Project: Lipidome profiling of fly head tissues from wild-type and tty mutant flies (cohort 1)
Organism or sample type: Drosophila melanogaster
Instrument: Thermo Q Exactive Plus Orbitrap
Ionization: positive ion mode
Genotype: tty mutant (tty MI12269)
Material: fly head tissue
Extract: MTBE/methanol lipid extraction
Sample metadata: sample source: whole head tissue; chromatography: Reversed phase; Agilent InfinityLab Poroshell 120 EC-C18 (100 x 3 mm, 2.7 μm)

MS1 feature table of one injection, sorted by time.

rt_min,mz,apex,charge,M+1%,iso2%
11.46,301.211,3.5e5,-,-,-
11.46,1004.611,2.1e5,-,-,-
11.46,337.104,2.0e5,1,20,-
11.46,503.345,1.8e5,1,21,-
11.46,371.101,1.3e5,-,-,-
11.46,675.083,1.3e5,-,-,-
11.46,430.340,1.2e5,-,-,-
11.46,413.341,1.1e5,-,-,-
11.46,355.284,9.1e4,-,-,-
11.47,437.287,2.4e5,1,29,-
11.47,608.716,1.0e5,-,-,-
11.47,1104.663,9.3e4,-,-,-
11.48,365.314,1.5e5,1,20,-
11.48,1059.739,1.4e5,-,-,-
11.48,1073.754,9.8e4,-,-,-
11.48,309.315,6.6e4,-,-,-
11.49,360.319,4.4e5,-,-,-
11.49,401.342,1.3e5,-,-,-
11.49,503.847,1.2e5,2,32,-
11.49,604.903,1.2e5,-,-,-
11.49,425.305,1.1e5,1,33,-
11.49,594.884,7.8e4,-,-,-
11.49,554.405,7.4e4,-,-,-
11.49,809.482,7.3e4,-,-,-
11.49,448.370,6.1e4,-,-,-
11.50,311.306,5.3e5,-,-,-
11.50,451.318,5.3e5,1,36,-
11.50,429.336,3.4e5,-,-,-
11.50,545.504,2.9e5,-,-,-
11.50,412.329,2.8e5,-,-,-
11.50,460.363,1.5e5,-,-,-
11.50,474.394,1.4e5,1,36,-
11.50,450.279,1.2e5,-,-,-
11.50,672.505,1.1e5,1,46,-
11.50,404.373,9.9e4,-,-,-
11.50,1016.688,8.1e4,1,73,-
11.50,605.875,6.9e4,-,-,-
11.50,805.980,6.0e4,2,126,-
11.50,706.430,5.8e4,-,-,-
11.51,392.373,1.0e5,1,27,-
